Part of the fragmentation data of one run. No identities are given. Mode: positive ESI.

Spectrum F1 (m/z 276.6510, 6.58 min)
(184.0741, 100)
(104.1114, 67)
(149.0139, 24)
(228.9819, 22)
(216.9782, 21)
(198.9684, 20)
(255.9976, 19)
(112.9950, 12)
(86.1031, 12)
(258.0367, 11)
(190.9665, 10)
(131.0036, 10)
(180.9566, 9)
(162.9489, 9)
(172.9545, 8)
(231.9357, 7)
(125.0062, 7)
(254.9936, 7)
(214.9394, 7)
(163.0142, 7)
(274.0145, 6)
(167.0293, 6)

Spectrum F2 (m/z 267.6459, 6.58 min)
(184.0747, 100)
(104.1114, 54)
(216.9790, 38)
(190.9633, 28)
(149.0141, 19)
(198.9686, 17)
(112.9944, 17)
(180.9578, 16)
(228.9803, 15)
(131.0049, 13)
(125.0029, 11)
(162.9505, 10)
(185.0762, 9)
(217.9854, 9)
(86.1011, 8)
(172.9532, 7)
(136.9321, 7)
(246.9838, 7)
(154.9436, 6)
(163.0180, 6)
(244.0257, 6)
(167.0244, 5)

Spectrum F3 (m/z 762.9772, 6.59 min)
(518.3184, 100)
(104.1111, 84)
(519.3235, 27)
(762.9753, 24)
(459.2439, 15)
(496.3347, 12)
(515.3096, 7)
(515.8118, 4)
(497.3429, 4)
(520.3261, 3)
(105.1144, 3)
(478.3318, 3)
(516.3149, 2)
(510.3558, 2)

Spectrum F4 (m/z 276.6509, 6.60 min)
(184.0750, 100)
(216.9783, 53)
(104.1126, 33)
(228.9756, 33)
(190.9603, 19)
(198.9711, 16)
(167.0266, 16)
(125.0056, 15)
(131.0064, 15)
(246.9910, 11)
(105.1103, 10)
(112.9943, 10)
(258.0379, 10)
(162.9472, 10)
(185.0859, 9)
(136.9335, 8)
(214.9409, 8)
(192.9589, 8)
(254.9981, 7)
(255.9966, 7)
(240.0985, 7)
(229.9773, 7)

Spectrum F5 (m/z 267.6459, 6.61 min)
(184.0743, 100)
(216.9787, 44)
(104.1124, 36)
(190.9630, 27)
(228.9777, 20)
(198.9688, 20)
(125.0027, 12)
(172.9512, 11)
(167.0238, 11)
(131.0031, 10)
(112.9927, 9)
(86.1027, 9)
(180.9568, 8)
(136.9317, 8)
(149.0113, 8)
(185.0776, 7)
(210.9660, 7)
(154.9451, 5)
(244.0290, 5)
(217.9826, 4)
(246.9862, 4)
(105.1146, 4)

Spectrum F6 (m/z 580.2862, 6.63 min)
(104.1115, 100)
(216.9763, 47)
(195.0029, 44)
(176.9918, 30)
(478.2495, 22)
(449.1926, 21)
(467.2050, 20)
(437.1943, 20)
(479.2553, 17)
(184.0718, 17)
(580.2867, 15)
(534.2921, 14)
(431.1929, 13)
(141.0694, 11)
(258.0488, 11)
(487.2153, 11)
(86.1029, 10)
(385.2627, 9)
(481.2000, 9)
(163.0276, 8)
(190.9644, 8)
(295.1355, 7)

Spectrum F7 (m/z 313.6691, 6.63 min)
(184.0750, 100)
(216.9792, 28)
(104.1105, 16)
(228.9747, 13)
(190.9595, 10)
(198.9677, 9)
(240.1021, 9)
(149.0109, 9)
(296.0553, 8)
(167.0216, 8)
(124.9995, 8)
(224.1007, 8)
(180.9581, 7)
(131.0045, 7)
(136.9329, 7)
(185.0783, 7)
(295.1898, 6)
(154.9419, 6)
(277.1565, 6)
(112.9922, 6)
(86.0997, 5)
(135.0121, 5)

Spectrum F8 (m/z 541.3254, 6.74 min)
(485.2609, 100)
(104.1114, 59)
(486.2634, 9)
(504.3429, 7)
(184.0726, 7)
(146.9831, 5)
(339.2885, 5)
(483.2430, 4)
(475.2075, 3)
(541.3239, 3)
(240.0978, 3)
(105.1123, 2)
(340.2903, 2)

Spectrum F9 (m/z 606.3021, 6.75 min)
(104.1104, 100)
(504.2772, 17)
(339.2156, 17)
(475.2097, 14)
(505.2791, 13)
(560.2952, 11)
(255.0002, 10)
(463.2035, 10)
(184.0708, 9)
(561.2927, 8)
(216.9796, 8)
(501.2197, 8)
(357.2298, 6)
(339.2873, 6)
(340.2226, 5)
(522.3598, 5)
(224.0386, 5)
(105.1060, 5)
(314.0629, 5)
(286.0409, 5)
(445.1880, 5)
(180.9622, 4)

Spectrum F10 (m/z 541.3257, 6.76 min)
(485.2618, 100)
(104.1111, 53)
(184.0737, 10)
(486.2617, 9)
(146.9851, 8)
(504.3385, 7)
(339.2869, 5)
(483.2490, 4)
(475.2096, 4)
(484.2551, 3)
(539.2722, 3)
(526.3384, 3)

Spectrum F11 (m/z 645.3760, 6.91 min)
(341.3023, 100)
(188.0932, 38)
(342.3080, 28)
(560.3228, 18)
(152.0715, 15)
(542.3183, 14)
(140.0738, 10)
(206.1034, 8)
(294.0763, 8)
(170.0800, 8)
(561.3348, 6)
(543.3264, 5)
(134.0625, 4)
(285.2689, 4)
(104.1111, 4)
(262.0784, 4)
(95.0880, 4)
(276.0634, 4)
(609.3450, 3)
(277.0756, 3)
(608.3571, 3)
(109.1041, 3)

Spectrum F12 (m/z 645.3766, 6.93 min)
(341.3032, 100)
(188.0925, 75)
(342.3041, 31)
(560.3397, 29)
(206.1029, 21)
(140.0720, 21)
(152.0740, 18)
(220.0358, 13)
(294.0690, 13)
(122.0631, 11)
(189.0898, 11)
(561.3310, 9)
(542.3378, 7)
(93.0577, 6)
(562.3468, 6)
(190.0904, 5)
(481.2163, 4)
(170.0877, 4)
(519.0937, 4)
(325.0865, 4)
(176.0369, 4)
(134.0626, 4)

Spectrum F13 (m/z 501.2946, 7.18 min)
(461.2619, 100)
(443.2484, 16)
(341.3015, 16)
(462.2772, 5)
(381.2998, 5)
(145.9994, 4)
(195.0015, 3)
(495.2407, 3)
(164.0124, 2)

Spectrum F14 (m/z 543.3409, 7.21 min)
(487.2775, 100)
(104.1112, 58)
(488.2814, 10)
(146.9838, 8)
(506.3596, 7)
(341.3044, 6)
(86.1018, 4)
(506.2915, 3)
(543.3398, 3)
(105.1148, 2)
(507.3596, 2)

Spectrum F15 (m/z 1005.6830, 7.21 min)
(524.3669, 100)
(525.3760, 38)
(546.3547, 13)
(104.1105, 13)
(184.0741, 10)
(526.3684, 4)
(507.3691, 2)
(483.3263, 2)
(656.3305, 2)
(216.0741, 2)

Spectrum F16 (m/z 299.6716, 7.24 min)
(184.0740, 100)
(190.9667, 23)
(104.1109, 22)
(216.9773, 21)
(228.9783, 21)
(172.9527, 19)
(244.0255, 16)
(125.0036, 13)
(112.9972, 12)
(86.1005, 11)
(131.0016, 11)
(167.0258, 11)
(185.0805, 10)
(246.9867, 10)
(198.9675, 8)
(234.9915, 7)
(210.9779, 7)
(192.9580, 7)
(230.9882, 6)
(243.1233, 6)
(149.0154, 5)
(250.9330, 5)

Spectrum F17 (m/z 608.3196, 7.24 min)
(104.1124, 100)
(477.2238, 18)
(506.2954, 14)
(465.2285, 13)
(216.9773, 11)
(562.2991, 10)
(608.3221, 9)
(495.2234, 9)
(503.2401, 9)
(198.9652, 7)
(507.2922, 7)
(300.9340, 6)
(254.9912, 6)
(105.1127, 6)
(258.0362, 6)
(147.9877, 6)
(341.2336, 5)
(203.0016, 5)
(268.0077, 5)
(508.3017, 5)
(359.2441, 5)
(477.5712, 5)

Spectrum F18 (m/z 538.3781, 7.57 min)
(184.0729, 100)
(104.1110, 16)
(538.3810, 10)
(185.0742, 8)
(209.0750, 7)
(254.2269, 6)
(355.3143, 5)
(480.4810, 5)
(504.3325, 5)
(124.9981, 4)
(477.2325, 4)
(202.1070, 4)
(366.2003, 4)
(241.1986, 4)
(393.2333, 4)
(86.1043, 4)
(170.0650, 4)
(213.1243, 4)
(214.9926, 4)
(476.8669, 4)
(335.1713, 4)
(393.1828, 4)

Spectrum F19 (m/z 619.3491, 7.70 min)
(540.0061, 100)
(477.9760, 62)
(443.2978, 46)
(557.9918, 46)
(322.2672, 42)
(135.0035, 40)
(335.0723, 39)
(199.0098, 36)
(184.0579, 34)
(331.9513, 34)
(319.1294, 32)
(341.3126, 31)
(323.1134, 31)
(311.9425, 30)
(248.9980, 30)
(250.9961, 30)
(116.0777, 29)
(539.9357, 29)
(351.9631, 28)
(380.0595, 28)

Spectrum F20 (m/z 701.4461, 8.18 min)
(373.2110, 100)
(374.2123, 23)
(184.0750, 15)

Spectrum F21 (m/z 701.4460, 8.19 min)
(373.2086, 100)
(184.0745, 29)
(374.2143, 16)
(375.2160, 7)
(371.1741, 4)
(137.0576, 2)
(353.2631, 2)

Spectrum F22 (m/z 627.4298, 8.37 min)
(325.2099, 100)
(349.2084, 22)
(326.2160, 16)
(350.2067, 4)
(327.2210, 3)

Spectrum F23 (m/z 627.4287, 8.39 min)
(325.2076, 100)
(349.2130, 28)
(326.2114, 13)
(350.2111, 9)
(323.1401, 6)
(347.1819, 6)
(211.0924, 5)
(181.0817, 4)
(337.1948, 4)
(481.2407, 4)
(222.2387, 4)
(233.0557, 4)
(143.1123, 4)
(307.1486, 4)
(367.2016, 4)
(625.2995, 4)

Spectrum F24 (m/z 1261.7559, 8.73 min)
(366.1365, 100)
(367.1406, 23)
(204.0867, 19)
(186.0756, 6)
(572.5294, 4)
(573.5211, 3)
(168.0659, 3)
(574.5383, 2)
(573.6931, 2)
(205.0845, 2)

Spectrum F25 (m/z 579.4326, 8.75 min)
(301.2064, 100)
(302.2077, 29)
(325.2025, 12)
(509.2872, 11)
(184.8787, 7)
(218.1750, 6)
(209.0901, 5)
(123.0499, 5)
(303.2115, 5)
(285.1135, 5)
(307.1486, 5)
(495.3018, 5)
(137.0595, 5)
(195.0773, 5)
(185.1108, 5)
(191.0263, 4)
(217.0473, 4)
(408.3289, 4)
(491.2488, 4)
(497.2737, 4)

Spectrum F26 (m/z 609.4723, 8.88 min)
(327.2260, 100)
(328.2318, 35)
(179.0681, 10)
(325.2074, 8)
(283.2574, 7)
(181.0840, 6)
(253.1037, 6)
(509.2908, 6)
(325.2363, 5)
(536.2645, 5)
(270.9814, 5)
(107.0883, 5)
(177.0641, 5)
(292.2317, 5)
(326.2866, 5)
(280.1703, 5)
(184.8898, 4)
(275.0650, 4)
(303.0735, 4)
(85.1061, 4)
(197.0893, 4)
(509.2642, 4)

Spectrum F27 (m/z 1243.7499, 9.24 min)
(366.1379, 100)
(367.1402, 26)
(204.0875, 20)
(186.0746, 11)
(104.1120, 10)
(184.0726, 10)
(1028.6650, 6)
(780.5796, 6)
(1122.1914, 6)
(138.0555, 6)
(478.8647, 5)
(1037.3142, 5)
(382.1219, 5)
(1147.0956, 5)
(416.2964, 5)

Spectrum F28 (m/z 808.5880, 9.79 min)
(184.0744, 100)
(146.9837, 24)
(207.9966, 23)
(751.5447, 15)
(625.5188, 13)
(603.5345, 10)
(627.5269, 10)
(749.5153, 9)
(806.5677, 9)
(626.4968, 8)
(268.9656, 7)
(604.8779, 7)
(86.1059, 7)
(535.2904, 7)
(750.5260, 7)
(287.1149, 6)
(329.0436, 6)
(625.5783, 6)
(184.0363, 6)
(628.4742, 6)
(407.9439, 6)
(86.0946, 5)

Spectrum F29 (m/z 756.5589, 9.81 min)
(184.0717, 100)
(185.0753, 4)

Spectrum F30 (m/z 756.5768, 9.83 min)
(184.0777, 100)
(756.5763, 64)
(125.0050, 4)
(86.1045, 3)
(146.9869, 2)

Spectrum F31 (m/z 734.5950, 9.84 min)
(554.5212, 100)
(282.2791, 76)
(184.0752, 62)
(572.5258, 44)
(555.5270, 43)
(300.2964, 42)
(573.5323, 28)
(264.2719, 27)
(283.2879, 22)
(264.2468, 18)
(272.2616, 16)
(318.3094, 16)
(265.2504, 12)
(555.4427, 12)
(536.5217, 11)
(556.5190, 10)
(572.4749, 10)
(536.4513, 10)
(519.5035, 9)
(283.2439, 9)
(339.2774, 8)
(301.3015, 8)

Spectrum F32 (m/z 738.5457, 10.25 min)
(738.5438, 100)
(270.9790, 14)
(184.0729, 12)
(135.0009, 9)
(519.2867, 5)
(256.2585, 5)
(226.9456, 5)
(260.9416, 5)
(279.1558, 5)
(538.7722, 4)
(136.0773, 4)
(321.1200, 4)
(260.9636, 4)
(340.0555, 4)
(333.1476, 4)
(692.5001, 4)
(552.3478, 4)
(84.0871, 4)
(101.0609, 4)
(352.8386, 4)
(247.1207, 4)
(391.2047, 4)

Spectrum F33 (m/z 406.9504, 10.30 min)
(135.0044, 100)
(237.1126, 13)
(345.1603, 11)
(349.1581, 10)
(169.0484, 10)
(136.0043, 8)
(179.0681, 8)
(147.0440, 7)
(405.2871, 7)
(138.1064, 7)
(405.1917, 7)
(219.1109, 6)
(269.0797, 6)
(251.1323, 6)
(404.3157, 6)
(205.0023, 6)
(253.1221, 6)
(176.0621, 5)
(247.1288, 5)
(282.2274, 5)
(197.1223, 5)

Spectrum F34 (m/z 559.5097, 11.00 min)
(559.5142, 100)
(135.0031, 12)
(158.9711, 11)
(226.9497, 11)
(218.9209, 10)
(326.1052, 9)
(557.4977, 9)
(297.1382, 8)
(137.0584, 8)
(243.0258, 8)
(162.0542, 7)
(216.9254, 7)
(194.0755, 7)
(285.1257, 7)
(189.0196, 6)
(176.0531, 6)
(305.1688, 6)
(557.4412, 6)
(108.0892, 6)
(282.9124, 6)
(175.0356, 5)
(205.0893, 5)

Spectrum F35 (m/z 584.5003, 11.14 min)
(584.4957, 100)
(135.0048, 18)
(176.0659, 11)
(175.0364, 11)
(237.1107, 7)
(211.0952, 6)
(176.0397, 6)
(267.1157, 6)
(158.9633, 6)
(164.0702, 6)
(179.1027, 6)
(133.0213, 6)
(214.9547, 6)
(220.1770, 6)
(409.2450, 6)
(179.0605, 6)
(394.2079, 5)
(102.9807, 5)
(123.0824, 5)
(147.0016, 5)
(195.9695, 5)
(189.0951, 5)

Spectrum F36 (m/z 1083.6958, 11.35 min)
(226.9866, 100)
(158.9896, 24)
(347.3490, 8)
(430.9792, 7)
(307.2046, 6)
(333.2042, 6)
(234.2103, 6)
(441.4091, 6)
(312.0359, 6)
(159.9956, 6)
(585.0767, 6)
(90.9897, 5)
(396.9685, 5)
(457.3039, 5)

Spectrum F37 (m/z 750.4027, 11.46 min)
(709.4930, 100)
(711.4909, 72)
(710.4932, 51)
(712.4991, 16)
(197.1091, 6)
(181.1120, 6)
(181.1553, 5)
(425.3120, 5)
(336.2050, 4)
(421.2920, 4)
(395.2151, 4)
(685.5240, 4)
(307.1977, 4)
(216.9578, 4)
(746.5222, 4)
(163.1054, 4)
(182.0768, 3)
(295.1858, 3)
(615.3922, 3)
(242.1386, 3)
(351.2320, 3)
(205.1551, 3)

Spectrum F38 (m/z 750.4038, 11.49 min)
(709.6047, 100)
(711.6013, 48)
(710.6085, 46)
(712.6104, 21)
(227.0244, 5)
(709.5035, 5)
(271.0561, 5)
(181.1419, 5)
(237.1846, 4)
(95.1205, 3)
(403.2974, 3)
(212.1669, 3)
(421.3520, 3)
(616.6722, 3)
(164.0576, 3)
(179.1638, 3)
(341.2710, 3)
(344.0102, 3)
(137.0954, 2)
(177.1423, 2)
(748.8150, 2)
(181.1826, 2)

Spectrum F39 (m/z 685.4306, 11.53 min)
(685.4391, 100)
(226.9551, 12)
(209.0897, 8)
(413.1579, 8)
(197.0895, 8)
(293.1454, 6)
(131.0536, 6)
(273.0857, 5)
(312.3084, 5)
(263.0834, 5)
(479.2407, 5)
(314.9997, 5)
(185.0600, 5)
(251.0948, 5)
(221.0807, 5)
(163.0838, 5)
(169.0551, 5)
(469.2691, 5)
(179.0854, 5)
(287.1224, 4)
(195.0662, 4)
(262.1577, 4)

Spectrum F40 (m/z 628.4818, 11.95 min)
(560.6790, 100)
(561.6819, 41)
(562.6736, 11)
(295.2017, 10)
(193.1503, 10)
(227.0206, 8)
(135.0518, 8)
(237.1907, 8)
(167.1241, 7)
(407.3688, 7)
(307.2815, 6)
(159.0221, 6)
(118.1307, 6)
(91.0132, 5)
(151.0252, 5)
(137.1000, 5)
(381.3184, 5)
(361.2271, 5)
(213.1484, 5)
(197.1737, 5)
(308.0976, 5)
(198.2171, 5)

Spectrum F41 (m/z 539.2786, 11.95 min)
(135.0487, 100)
(181.1413, 76)
(520.6669, 74)
(537.4183, 45)
(537.5227, 44)
(177.1439, 43)
(537.4760, 43)
(271.0670, 40)
(251.2107, 35)
(180.1361, 33)
(201.0225, 33)
(283.1805, 32)
(387.3843, 32)
(222.0607, 31)
(165.1013, 30)
(159.0149, 30)
(521.6958, 29)
(137.1030, 28)
(537.7559, 27)
(370.3061, 26)
(210.1579, 25)
(323.2530, 25)

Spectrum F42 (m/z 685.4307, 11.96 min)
(685.6555, 100)
(685.5121, 1)

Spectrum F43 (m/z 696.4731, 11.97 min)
(560.6835, 100)
(561.6916, 39)
(562.6814, 13)
(195.1654, 8)
(176.1194, 7)
(560.5788, 6)
(209.1457, 5)
(137.1092, 5)
(237.2232, 5)
(163.1307, 5)
(255.2509, 5)
(237.1980, 4)
(559.6892, 4)
(151.1620, 4)
(311.2431, 4)
(422.3015, 4)
(235.0978, 4)
(405.3290, 4)
(596.5623, 4)

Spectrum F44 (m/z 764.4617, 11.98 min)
(159.0180, 100)
(227.0231, 62)
(184.1380, 23)
(101.1079, 14)
(135.0479, 12)
(91.0147, 9)
(160.0137, 8)
(561.6914, 8)
(123.0864, 8)
(562.6620, 7)
(423.3310, 7)
(135.0255, 6)
(197.1768, 6)
(381.1832, 6)
(423.0001, 6)
(139.0920, 5)
(136.0917, 5)
(293.2164, 5)
(161.0768, 5)
(239.0638, 5)
(350.3119, 5)
(245.1944, 5)

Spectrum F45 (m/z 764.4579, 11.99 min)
(227.0238, 100)
(159.0173, 86)
(560.6832, 27)
(101.1079, 18)
(551.4984, 9)
(363.2810, 9)
(157.0113, 9)
(271.0698, 8)
(184.1306, 8)
(355.1857, 7)
(91.0102, 7)
(365.2616, 7)
(321.3478, 7)
(327.1043, 6)
(496.3756, 6)
(139.0820, 6)
(160.0176, 6)
(205.1091, 6)
(473.5375, 6)
(396.1743, 6)
(543.6420, 6)

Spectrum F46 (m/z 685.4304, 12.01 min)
(685.6553, 100)

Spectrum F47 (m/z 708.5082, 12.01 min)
(551.5028, 100)
(607.5852, 90)
(495.4224, 59)
(663.6644, 51)
(608.5856, 34)
(664.6740, 30)
(552.5092, 26)
(496.4337, 13)
(665.6801, 8)
(439.3438, 8)
(553.5132, 7)
(609.5948, 6)
(497.4295, 3)
(663.5674, 3)
(440.3622, 3)
(383.2524, 2)
(551.3992, 2)
(137.1118, 2)
(639.6880, 2)
(210.1512, 2)
(195.1577, 2)

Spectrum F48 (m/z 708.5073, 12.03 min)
(551.5051, 100)
(607.5867, 98)
(495.4247, 57)
(663.6701, 54)
(664.6788, 38)
(552.5074, 37)
(608.5989, 33)
(496.4283, 29)
(609.5939, 7)
(439.3476, 7)
(553.5145, 6)
(497.4290, 5)
(665.6662, 5)
(133.0315, 3)
(639.7068, 3)
(608.5049, 3)
(553.4224, 2)
(551.3418, 2)
(369.2924, 2)
(440.3517, 2)

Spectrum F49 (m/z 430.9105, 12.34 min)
(159.0177, 100)
(227.0226, 41)
(295.2480, 11)
(331.3347, 9)
(319.2609, 6)
(82.9778, 6)
(245.1158, 6)
(211.1675, 6)
(415.4105, 6)
(97.1036, 6)
(160.0284, 6)
(375.3341, 5)
(373.3641, 5)
(249.1772, 5)
(177.0301, 5)

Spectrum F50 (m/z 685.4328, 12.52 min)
(615.6906, 100)
(616.7063, 43)
(281.2190, 22)
(392.2696, 19)
(137.1022, 18)
(219.1640, 18)
(123.1233, 18)
(151.1323, 17)
(209.1462, 17)
(323.2749, 16)
(385.3386, 16)
(381.3297, 16)
(291.3243, 16)
(185.0352, 16)
(97.1090, 15)
(165.1088, 15)
(123.0873, 15)
(517.4943, 15)

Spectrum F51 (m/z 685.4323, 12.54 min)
(615.6927, 100)
(616.7012, 35)
(195.1710, 21)
(133.1363, 15)
(365.3079, 14)
(95.0417, 13)
(163.0526, 13)
(265.1866, 13)
(407.3284, 13)
(271.0609, 13)
(135.0451, 12)
(311.1095, 12)
(197.1431, 12)
(295.2721, 12)
(343.3418, 12)
(95.0890, 12)
(159.0169, 12)
(442.3525, 11)
(683.6480, 11)
(617.6912, 11)
(174.9935, 11)
(267.2418, 10)

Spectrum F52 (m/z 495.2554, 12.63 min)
(227.0239, 100)
(159.0178, 63)
(123.0860, 54)
(237.1895, 29)
(91.0099, 28)
(195.1637, 20)
(137.1057, 20)
(181.1440, 19)
(493.4061, 19)
(193.1447, 16)
(293.2651, 13)
(493.4633, 13)
(251.2114, 12)
(253.1850, 12)
(295.2455, 12)
(177.1486, 11)
(221.1881, 11)
(267.2051, 10)
(265.2219, 10)
(209.1458, 9)
(253.2249, 9)
(121.1038, 9)

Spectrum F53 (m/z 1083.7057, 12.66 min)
(227.0242, 100)
(159.0197, 25)
(363.0558, 11)
(228.0336, 9)
(407.0945, 7)
(253.0638, 6)
(421.3494, 6)
(798.9718, 5)

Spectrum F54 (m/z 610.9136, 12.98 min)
(270.9764, 100)
(226.9513, 44)
(135.0050, 43)
(200.9531, 42)
(283.2625, 27)
(123.0444, 25)
(311.1438, 18)
(237.1120, 17)
(181.0849, 15)
(158.9656, 14)
(205.0434, 12)
(195.0960, 12)
(295.1483, 11)
(609.3488, 9)
(251.1205, 9)
(311.2919, 9)
(325.1578, 9)
(338.1555, 8)
(193.0816, 8)
(293.1756, 8)
(268.9636, 8)
(336.9250, 8)

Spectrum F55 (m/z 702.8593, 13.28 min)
(226.9507, 100)
(362.9231, 20)
(184.0732, 13)
(158.9650, 12)
(430.9132, 7)
(227.9526, 6)
(294.9427, 6)
(90.9819, 4)
(431.9084, 2)
(362.8860, 2)

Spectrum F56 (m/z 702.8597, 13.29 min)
(226.9507, 100)
(158.9647, 22)
(184.0748, 18)
(362.9215, 12)
(294.9351, 7)
(430.9193, 7)
(227.9521, 3)
(228.9619, 2)
(200.9546, 2)

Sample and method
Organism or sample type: Mus musculus
MS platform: maXis 4G
Preparation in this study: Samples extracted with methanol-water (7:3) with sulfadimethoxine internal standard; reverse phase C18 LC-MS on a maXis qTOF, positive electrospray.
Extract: methanol-water (7:3)
Material: jejunum
Treatment: PLT bile acid gavage
Study: Bile acids gavage experiment
